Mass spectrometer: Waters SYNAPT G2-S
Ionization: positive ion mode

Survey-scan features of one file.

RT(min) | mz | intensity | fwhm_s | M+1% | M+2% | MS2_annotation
6.24 | 473.171 | 2.5e3 | 20 | - | - |
6.30 | 329.212 | 7.2e4 | 29 | - | - |
6.30 | 549.266 | 2.0e4 | 16 | 28 | - |
6.30 | 271.206 | 1.5e4 | 16 | - | - |
6.30 | 411.162 | 1.3e4 | 16 | 21 | - |
6.30 | 269.190 | 9.5e3 | 20 | - | - |
6.30 | 299.201 | 6.7e3 | 25 | - | - |
6.30 | 315.231 | 6.6e3 | 16 | - | - |
6.30 | 253.196 | 6.5e3 | 16 | - | - |
6.30 | 317.211 | 5.4e3 | 20 | - | - |
6.30 | 333.243 | 4.5e3 | 24 | - | - |
6.30 | 293.192 | 4.3e3 | 24 | - | - |
6.30 | 251.181 | 4.2e3 | 29 | - | - |
6.30 | 297.221 | 3.9e3 | 24 | - | - |
6.30 | 235.132 | 3.7e3 | 20 | - | - |
6.30 | 409.147 | 3.5e3 | 24 | - | - |
6.30 | 237.110 | 2.3e3 | 24 | - | - |
6.38 | 300.217 | 1.8e5 | 12 | 15 | - |
6.38 | 274.144 | 5.2e4 | 13 | - | - |
6.38 | 278.175 | 3.4e4 | 20 | - | - |
6.38 | 296.126 | 3.1e4 | 20 | 19 | - |
6.38 | 505.240 | 5.3e3 | 17 | - | - |
6.38 | 383.168 | 3.0e3 | 20 | - | - |
6.38 | 233.117 | 2.9e3 | 17 | - | - |
6.38 | 297.168 | 2.7e3 | 29 | - | - |
6.44 | 336.217 | 1.1e5 | 17 | - | - |
6.44 | 367.136 | 5.1e4 | 17 | 16 | - |
6.44 | 476.191 | 2.0e4 | 37 | - | - |
6.44 | 199.022 | 1.2e4 | 22 | - | - |
6.44 | 267.123 | 7.2e3 | 29 | - | - |
6.44 | 201.055 | 7.2e3 | 17 | - | - |
6.44 | 389.118 | 5.2e3 | 17 | - | - |
6.44 | 354.228 | 5.2e3 | 24 | - | - |
6.44 | 191.106 | 5.1e3 | 29 | - | - |
6.44 | 147.081 | 4.1e3 | 17 | - | - |
6.44 | 353.156 | 3.7e3 | 37 | - | - |
6.44 | 314.140 | 3.2e3 | 20 | - | - |
6.53 | 356.243 | 3.9e4 | 13 | 21 | - |
6.53 | 435.198 | 2.8e4 | 17 | 24 | - |
6.53 | 413.178 | 2.6e4 | 17 | 21 | - |
6.53 | 453.208 | 1.7e4 | 17 | 20 | - |
6.53 | 430.295 | 1.4e4 | 25 | - | - |
6.53 | 287.200 | 1.3e4 | 32 | - | - |
6.53 | 237.185 | 1.1e4 | 22 | - | - |
6.53 | 265.142 | 1.0e4 | 25 | - | - |
6.53 | 201.164 | 9.9e3 | 17 | - | - |
6.53 | 503.224 | 9.5e3 | 29 | - | - |
6.53 | 237.148 | 8.8e3 | 17 | - | - |
6.53 | 453.173 | 8.5e3 | 17 | - | - |
6.53 | 219.174 | 6.6e3 | 17 | - | - |
6.53 | 448.305 | 6.6e3 | 25 | - | - |
6.53 | 451.159 | 4.1e3 | 20 | - | - |
6.53 | 437.178 | 3.6e3 | 32 | 25 | - |
6.53 | 181.086 | 3.6e3 | 25 | - | - |
6.53 | 145.102 | 3.3e3 | 41 | - | - |
6.53 | 395.206 | 3.1e3 | 13 | - | - |
6.53 | 161.133 | 3.1e3 | 37 | - | - |
6.53 | 337.253 | 3.0e3 | 29 | - | - |
6.53 | 293.136 | 2.9e3 | 42 | - | - |
6.53 | 377.195 | 2.6e3 | 42 | - | - |
6.53 | 159.118 | 2.6e3 | 69 | - | - |
6.53 | 338.140 | 2.5e3 | 17 | - | - |
6.58 | 478.207 | 4.9e4 | 17 | - | - |
6.58 | 465.248 | 1.2e4 | 32 | - | - |
6.58 | 439.193 | 9.2e3 | 42 | 27 | - |
6.58 | 529.261 | 7.5e3 | 20 | - | - |
6.58 | 177.092 | 6.4e3 | 29 | - | - |
6.58 | 355.136 | 5.4e3 | 17 | - | - |
6.58 | 231.141 | 5.2e3 | 20 | - | - |
6.58 | 314.175 | 3.5e3 | 37 | - | - |
6.58 | 275.163 | 3.4e3 | 16 | - | - |
6.58 | 535.250 | 3.3e3 | 29 | - | - |
6.58 | 257.155 | 2.7e3 | 24 | - | - |
6.58 | 245.153 | 2.7e3 | 17 | - | - |
6.58 | 135.118 | 2.4e3 | 70 | - | - |
6.58 | 427.194 | 2.4e3 | 25 | - | - |
6.58 | 293.173 | 2.3e3 | 13 | - | - |
6.67 | 314.233 | 4.3e5 | 12 | 16 | - |
6.67 | 451.193 | 1.6e4 | 24 | - | - |
6.67 | 277.142 | 5.8e3 | 34 | - | - |
6.67 | 344.243 | 4.4e3 | 20 | - | - |
6.67 | 153.128 | 3.4e3 | 16 | - | - |
6.67 | 147.118 | 2.7e3 | 61 | - | - |
6.67 | 203.179 | 2.5e3 | 20 | - | - |
6.72 | 459.219 | 1.7e4 | 20 | - | - |
6.72 | 255.159 | 1.7e4 | 12 | - | - |
6.72 | 295.152 | 1.3e4 | 17 | - | - |
6.72 | 204.087 | 8.8e3 | 16 | - | - |
6.72 | 138.056 | 7.0e3 | 17 | - | - |
6.72 | 151.076 | 3.0e3 | 20 | - | - |
6.72 | 326.233 | 2.8e3 | 17 | - | - |
6.78 | 358.259 | 5.0e4 | 12 | - | - |
6.78 | 391.136 | 8.9e3 | 15 | 21 | - |
6.78 | 149.097 | 5.7e3 | 24 | - | - |
6.78 | 589.297 | 4.3e3 | 29 | - | - |
6.78 | 217.159 | 3.8e3 | 20 | - | - |
6.78 | 213.146 | 3.5e3 | 24 | - | - |
6.78 | 321.169 | 3.2e3 | 20 | - | - |
6.78 | 534.274 | 2.9e3 | 34 | - | - |
6.86 | 237.149 | 2.5e4 | 17 | - | - |
6.86 | 591.313 | 2.1e4 | 17 | - | - |
6.86 | 519.219 | 1.4e4 | 41 | - | - |
6.86 | 316.248 | 1.2e4 | 17 | - | - |
6.86 | 355.263 | 7.6e3 | 25 | 20 | - |
6.86 | 487.229 | 6.1e3 | 29 | - | - |
6.86 | 165.091 | 5.7e3 | 17 | - | - |
6.86 | 435.198 | 5.7e3 | 25 | - | - |
6.86 | 319.190 | 2.9e3 | 20 | - | - |
6.86 | 373.274 | 2.8e3 | 12 | - | - |
6.86 | 195.138 | 2.8e3 | 24 | - | - |
6.86 | 337.253 | 2.5e3 | 17 | - | - |
6.92 | 257.226 | 2.5e4 | 20 | - | - |
6.92 | 412.284 | 1.1e4 | 17 | 26 | - |
6.92 | 415.194 | 9.6e3 | 17 | - | - |
6.92 | 432.311 | 4.5e3 | 12 | - | - |
6.92 | 556.310 | 2.5e3 | 20 | - | - |
7.00 | 467.152 | 1.5e5 | 13 | - | - |
7.00 | 553.294 | 3.3e4 | 12 | - | - |
7.00 | 328.248 | 3.3e4 | 12 | - | - |
7.00 | 441.209 | 2.2e4 | 17 | 20 | - |
7.00 | 251.128 | 1.3e4 | 13 | - | - |
7.00 | 369.152 | 1.2e4 | 17 | - | - |
7.00 | 485.236 | 7.1e3 | 17 | - | - |
7.00 | 511.249 | 6.0e3 | 22 | - | - |
7.00 | 261.110 | 4.7e3 | 25 | - | - |
7.00 | 223.133 | 4.5e3 | 22 | - | - |
7.00 | 340.248 | 4.3e3 | 17 | - | - |
7.00 | 651.371 | 3.7e3 | 17 | - | - |
7.00 | 189.164 | 3.2e3 | 34 | - | - |
7.00 | 265.179 | 3.0e3 | 25 | - | - |
7.06 | 255.211 | 2.6e4 | 13 | - | - |
7.06 | 414.300 | 2.5e4 | 17 | 27 | - | C26H40NO3+
7.06 | 437.214 | 1.7e4 | 17 | 20 | - |
7.06 | 489.245 | 1.5e4 | 17 | - | - |
7.06 | 393.151 | 9.9e3 | 13 | - | - |
7.06 | 479.224 | 4.5e3 | 25 | - | - |
7.06 | 384.274 | 3.8e3 | 37 | - | - |
7.06 | 251.164 | 3.7e3 | 29 | - | - |
7.14 | 380.116 | 1.1e4 | 17 | - | - |
7.14 | 368.188 | 3.8e3 | 20 | - | - |
7.14 | 631.344 | 2.9e3 | 20 | - | - |
7.14 | 463.193 | 2.8e3 | 20 | - | - |
7.14 | 609.362 | 2.3e3 | 20 | - | - |
7.20 | 555.309 | 1.3e5 | 17 | - | - |
7.20 | 517.218 | 4.0e3 | 25 | - | - |
7.26 | 342.264 | 1.6e4 | 15 | - | - |
7.26 | 355.263 | 3.9e3 | 20 | - | - |
7.34 | 279.232 | 4.9e3 | 16 | - | - |
7.40 | 557.325 | 7.5e3 | 20 | - | - |
7.53 | 416.316 | 1.9e4 | 21 | - | - |
7.61 | 449.251 | 3.7e3 | 15 | - | - |
7.73 | 350.255 | 2.4e3 | 28 | - | - |
7.94 | 268.264 | 1.7e4 | 21 | - | - |
8.00 | 337.235 | 3.7e3 | 16 | - | - |
8.00 | 285.204 | 3.3e3 | 24 | - | - |
8.08 | 337.105 | 3.6e4 | 12 | - | - |
8.08 | 307.188 | 4.8e3 | 15 | - | - |
8.19 | 359.240 | 3.3e4 | 12 | - | - |
8.27 | 332.331 | 1.3e4 | 12 | 22 | - |
8.27 | 241.177 | 4.6e3 | 28 | - | - |
8.27 | 139.989 | 3.9e3 | 166 | - | - |
8.46 | 289.154 | 5.1e3 | 12 | - | - |
8.60 | 360.362 | 4.5e3 | 16 | - | - |
8.60 | 100.958 | 2.3e3 | 170 | - | - |
8.66 | 365.136 | 5.0e4 | 12 | 20 | - |
8.66 | 381.110 | 4.5e3 | 23 | - | - |
8.66 | 335.219 | 4.0e3 | 12 | - | - |
8.74 | 335.126 | 9.4e4 | 13 | - | - |
8.74 | 351.099 | 3.8e4 | 13 | - | - |
8.74 | 580.672 | 6.8e3 | 16 | - | - |
8.74 | 421.233 | 3.4e3 | 13 | - | - |
8.74 | 317.209 | 2.8e3 | 16 | - | - |
8.74 | 149.024 | 2.6e3 | 13 | - | - |
8.79 | 301.141 | 1.9e4 | 12 | - | - |
8.79 | 522.304 | 5.8e3 | 25 | - | - |
8.87 | 617.366 | 8.8e3 | 17 | - | - |
8.87 | 573.341 | 4.4e3 | 17 | - | - |
8.93 | 485.290 | 9.1e3 | 20 | - | - |
9.01 | 727.459 | 2.4e4 | 20 | - | - |
9.01 | 683.433 | 1.3e4 | 12 | 35 | - |
9.01 | 815.510 | 6.7e3 | 15 | - | - |
9.01 | 228.233 | 4.2e3 | 12 | - | - |
9.01 | 441.264 | 2.3e3 | 15 | - | - |
9.07 | 463.302 | 5.2e3 | 12 | - | - |
9.07 | 419.276 | 4.0e3 | 12 | - | - |
9.07 | 313.215 | 4.0e3 | 12 | - | - |
9.07 | 327.250 | 3.2e3 | 17 | - | - |
9.07 | 283.225 | 3.0e3 | 17 | - | - |
9.13 | 350.267 | 1.0e4 | 12 | 20 | - |
9.13 | 375.251 | 5.0e3 | 15 | 25 | - |
9.13 | 331.224 | 4.7e3 | 15 | - | - |
9.13 | 282.279 | 3.4e3 | 15 | - | - |
9.21 | 309.204 | 2.5e3 | 20 | - | - |
9.35 | 473.344 | 3.1e4 | 25 | - | - |
9.35 | 429.318 | 2.0e4 | 17 | - | - |
9.35 | 297.240 | 1.8e4 | 17 | 18 | - |
9.35 | 517.370 | 1.7e4 | 20 | - | - |
9.35 | 385.292 | 1.1e4 | 13 | - | - |
9.35 | 341.266 | 9.4e3 | 17 | 21 | - |
9.35 | 561.397 | 3.2e3 | 28 | - | - |
9.35 | 443.334 | 3.1e3 | 28 | 21 | - |
9.35 | 487.360 | 2.6e3 | 24 | 37 | - |
9.49 | 144.103 | 3.0e3 | 124 | - | - |
9.49 | 399.308 | 2.8e3 | 32 | - | - |
9.49 | 171.150 | 2.5e3 | 133 | - | - |
9.54 | 311.256 | 4.4e4 | 17 | 17 | 3 |
9.54 | 355.282 | 1.6e4 | 20 | 20 | - |
9.54 | 327.229 | 3.5e3 | 17 | - | - |
9.54 | 373.233 | 2.9e3 | 12 | - | - |
9.54 | 427.245 | 2.4e3 | 17 | - | - |
9.54 | 184.889 | 2.3e3 | 105 | - | - |
9.60 | 256.264 | 1.4e4 | 20 | - | - |
9.60 | 337.235 | 1.3e4 | 12 | - | - |
9.68 | 282.280 | 6.8e3 | 17 | - | - |
9.82 | 170.097 | 6.7e3 | 244 | - | - | C12H12N+
9.88 | 325.272 | 1.4e4 | 20 | - | - |
9.96 | 369.298 | 2.7e4 | 15 | 23 | - |
9.96 | 413.324 | 2.2e4 | 15 | - | - |
9.96 | 457.350 | 1.6e4 | 15 | - | - |
9.96 | 550.629 | 1.0e4 | 12 | - | - |
9.96 | 501.376 | 5.7e3 | 15 | - | - |
9.96 | 311.127 | 4.3e3 | 25 | 14 | - |
10.07 | 215.126 | 3.5e3 | 249 | - | - |
10.29 | 383.313 | 4.3e3 | 16 | - | - |
10.29 | 427.339 | 4.1e3 | 16 | - | - |
10.29 | 471.365 | 2.9e3 | 21 | - | - |
10.62 | 413.266 | 3.0e4 | 16 | 26 | - |
10.62 | 429.240 | 1.8e4 | 16 | 26 | - |
10.68 | 393.297 | 6.0e3 | 16 | - | - |
10.76 | 217.105 | 6.0e3 | 244 | - | - |
11.09 | 441.297 | 3.6e3 | 20 | 26 | - |
11.09 | 457.271 | 2.7e3 | 25 | 38 | - |
11.36 | 173.079 | 7.0e3 | 249 | - | - |
11.69 | 684.201 | 4.2e3 | 20 | 56 | 47 |
11.82 | 610.183 | 1.3e4 | 15 | 51 | 45 |
11.82 | 229.141 | 6.8e3 | 244 | - | - |
11.82 | 631.114 | 3.0e3 | 15 | 63 | 48 |
12.02 | 273.167 | 3.1e3 | 244 | - | - |
12.21 | 125.083 | 2.7e3 | 244 | - | - |
12.35 | 537.354 | 3.0e3 | 12 | - | - |
12.35 | 685.434 | 2.9e3 | 12 | - | - |
12.35 | 701.408 | 2.4e3 | 12 | - | - |
13.08 | 124.088 | 1.1e4 | 236 | - | - |
13.14 | 102.128 | 3.4e3 | 20 | - | - |
13.28 | 158.965 | 8.7e3 | 20 | - | - |
13.28 | 230.141 | 4.9e3 | 20 | - | - |
13.28 | 103.956 | 3.5e3 | 96 | - | - |
13.28 | 128.144 | 3.3e3 | 20 | - | - |
13.28 | 371.162 | 3.1e3 | 17 | - | - |
13.28 | 194.118 | 2.8e3 | 20 | - | - |
13.34 | 194.117 | 4.2e3 | 36 | - | - |
13.48 | 184.886 | 2.8e3 | 12 | - | - |
13.56 | 131.931 | 3.5e3 | 16 | - | - |
13.75 | 113.964 | 2.0e4 | 41 | 8 | - |
13.75 | 141.959 | 3.8e3 | 44 | - | - |
13.80 | 137.988 | 1.6e4 | 44 | 6 | - |
13.88 | 114.972 | 2.8e3 | 39 | - | - |
13.88 | 142.967 | 2.5e3 | 67 | - | - |
